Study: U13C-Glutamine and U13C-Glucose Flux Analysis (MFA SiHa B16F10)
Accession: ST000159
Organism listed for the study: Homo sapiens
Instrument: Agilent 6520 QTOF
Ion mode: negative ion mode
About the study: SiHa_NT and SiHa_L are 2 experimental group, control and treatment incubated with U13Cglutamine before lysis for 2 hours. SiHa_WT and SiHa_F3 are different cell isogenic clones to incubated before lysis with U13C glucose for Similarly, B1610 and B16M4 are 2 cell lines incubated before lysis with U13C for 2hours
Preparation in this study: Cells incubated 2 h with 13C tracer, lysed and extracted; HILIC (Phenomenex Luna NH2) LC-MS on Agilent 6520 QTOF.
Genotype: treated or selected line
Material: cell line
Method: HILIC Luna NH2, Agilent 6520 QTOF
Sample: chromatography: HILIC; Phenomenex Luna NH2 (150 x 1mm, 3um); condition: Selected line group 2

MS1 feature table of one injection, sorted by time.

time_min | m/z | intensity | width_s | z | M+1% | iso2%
5.66 | 399.117 | 1.2e3 | 61 | - | - | -
5.68 | 350.090 | 2.7e3 | 25 | - | - | -
5.68 | 662.239 | 1.4e3 | 26 | - | - | -
5.69 | 261.060 | 1.8e3 | 26 | - | - | -
5.69 | 241.074 | 1.5e3 | 9 | - | - | -
5.69 | 375.137 | 1.1e3 | 10 | - | - | -
5.71 | 148.154 | 1.2e3 | 14 | - | - | -
5.73 | 564.214 | 2.7e3 | 59 | 1 | 32 | -
5.73 | 392.290 | 1.1e3 | 38 | - | - | -
5.73 | 287.098 | 1.1e3 | 11 | - | - | -
5.74 | 335.134 | 2.0e3 | 31 | - | - | -
5.76 | 230.044 | 1.2e3 | 6 | - | - | -
5.78 | 804.576 | 2.6e3 | 56 | - | - | -
5.78 | 776.572 | 2.4e3 | 55 | - | - | -
5.78 | 807.581 | 1.6e3 | 49 | - | - | -
5.78 | 546.136 | 1.1e3 | 13 | - | - | -
5.78 | 298.990 | 1.1e3 | 27 | - | - | -
5.79 | 181.062 | 3.3e3 | 25 | - | - | -
5.79 | 174.057 | 2.2e3 | 46 | - | - | -
5.79 | 829.595 | 1.3e3 | 55 | - | - | -
5.81 | 436.159 | 2.6e3 | 54 | 1 | 32 | -
5.81 | 146.081 | 1.3e3 | 66 | - | - | -
5.83 | 272.103 | 1.3e3 | 47 | - | - | -
5.83 | 844.582 | 1.1e3 | 24 | - | - | -
5.86 | 131.084 | 1.5e3 | 22 | - | - | -
5.86 | 230.137 | 1.3e3 | 27 | - | - | -
5.86 | 286.100 | 1.1e3 | 46 | - | - | -
5.88 | 662.235 | 1.7e3 | 34 | 1 | 50 | -
5.88 | 805.578 | 1.5e3 | 53 | - | - | -
5.88 | 831.598 | 1.1e3 | 8 | - | - | -
5.88 | 398.123 | 1.1e3 | 12 | - | - | -
5.89 | 826.592 | 3.4e3 | 51 | 1 | 54 | 49
5.89 | 373.158 | 2.8e3 | 23 | - | - | -
5.91 | 182.049 | 1.6e3 | 21 | - | - | -
5.91 | 468.157 | 1.5e3 | 44 | - | - | -
5.93 | 751.538 | 2.8e3 | 70 | - | - | -
5.93 | 484.215 | 1.5e3 | 5 | - | - | -
5.93 | 831.593 | 1.2e3 | 15 | - | - | -
5.94 | 345.134 | 2.0e3 | 10 | - | - | -
5.94 | 806.569 | 1.3e3 | 56 | - | - | -
5.96 | 868.598 | 1.3e3 | 48 | - | - | -
5.99 | 752.539 | 2.0e3 | 55 | - | - | -
5.99 | 855.609 | 1.6e3 | 46 | - | - | -
6.03 | 345.085 | 2.8e3 | 9 | - | - | -
6.03 | 830.593 | 2.0e3 | 44 | - | - | -
6.03 | 275.104 | 1.4e3 | 18 | - | - | -
6.03 | 268.102 | 1.3e3 | 40 | - | - | -
6.04 | 348.152 | 1.1e3 | 17 | - | - | -
6.06 | 241.077 | 1.2e3 | 6 | - | - | -
6.09 | 168.042 | 1.3e3 | 80 | - | - | -
6.09 | 166.059 | 1.1e3 | 15 | - | - | -
6.11 | 416.145 | 2.5e3 | 50 | - | - | -
6.11 | 310.122 | 1.8e3 | 7 | - | - | -
6.11 | 261.058 | 1.6e3 | 53 | - | - | -
6.13 | 878.625 | 1.3e3 | 34 | 1 | 60 | -
6.14 | 854.600 | 2.0e3 | 50 | - | - | -
6.14 | 352.143 | 1.7e3 | 44 | - | - | -
6.16 | 329.097 | 1.1e3 | 12 | - | - | -
6.18 | 345.087 | 3.5e3 | 17 | - | - | -
6.18 | 289.056 | 2.0e3 | 39 | - | - | -
6.18 | 225.074 | 1.2e3 | 24 | - | - | -
6.18 | 159.101 | 1.1e3 | 14 | - | - | -
6.19 | 345.136 | 2.4e3 | 20 | - | - | -
6.19 | 335.137 | 1.9e3 | 25 | - | - | -
6.21 | 774.546 | 3.4e3 | 52 | - | - | -
6.21 | 233.092 | 1.4e3 | 14 | - | - | -
6.23 | 240.081 | 1.5e3 | 10 | - | - | -
6.23 | 753.542 | 1.4e3 | 27 | - | - | -
6.23 | 255.106 | 1.2e3 | 18 | - | - | -
6.24 | 229.092 | 3.1e3 | 22 | - | - | -
6.24 | 289.061 | 2.6e3 | 11 | - | - | -
6.24 | 777.567 | 1.9e3 | 61 | - | - | -
6.24 | 125.014 | 1.2e3 | 9 | - | - | -
6.24 | 602.328 | 1.0e3 | 5 | - | - | -
6.26 | 375.137 | 1.1e3 | 27 | - | - | -
6.26 | 833.599 | 1.1e3 | 37 | - | - | -
6.28 | 373.149 | 1.9e3 | 12 | - | - | -
6.28 | 802.590 | 1.3e3 | 51 | - | - | -
6.29 | 355.153 | 1.3e3 | 36 | - | - | -
6.29 | 241.073 | 1.2e3 | 26 | - | - | -
6.31 | 165.064 | 2.2e3 | 8 | - | - | -
6.31 | 805.589 | 1.2e3 | 21 | - | - | -
6.31 | 398.120 | 1.2e3 | 54 | - | - | -
6.31 | 263.021 | 1.1e3 | 11 | - | - | -
6.31 | 176.983 | 1.1e3 | 21 | - | - | -
6.33 | 352.139 | 2.1e3 | 28 | - | - | -
6.33 | 413.168 | 2.1e3 | 87 | - | - | -
6.33 | 242.170 | 1.7e3 | 10 | - | - | -
6.33 | 192.988 | 1.2e3 | 19 | - | - | -
6.34 | 386.158 | 1.1e3 | 5 | - | - | -
6.36 | 600.318 | 1.8e3 | 50 | - | - | -
6.36 | 336.897 | 1.3e3 | 28 | - | - | -
6.36 | 253.017 | 1.2e3 | 80 | - | - | -
6.36 | 131.080 | 1.1e3 | 12 | - | - | -
6.38 | 764.537 | 1.1e3 | 13 | 1 | 61 | -
6.39 | 321.108 | 2.4e3 | 52 | - | - | -
6.39 | 597.302 | 1.5e3 | 30 | - | - | -
6.41 | 160.044 | 1.2e3 | 9 | - | - | -
6.44 | 182.046 | 2.3e3 | 29 | - | - | -
6.44 | 171.134 | 1.6e3 | 48 | - | - | -
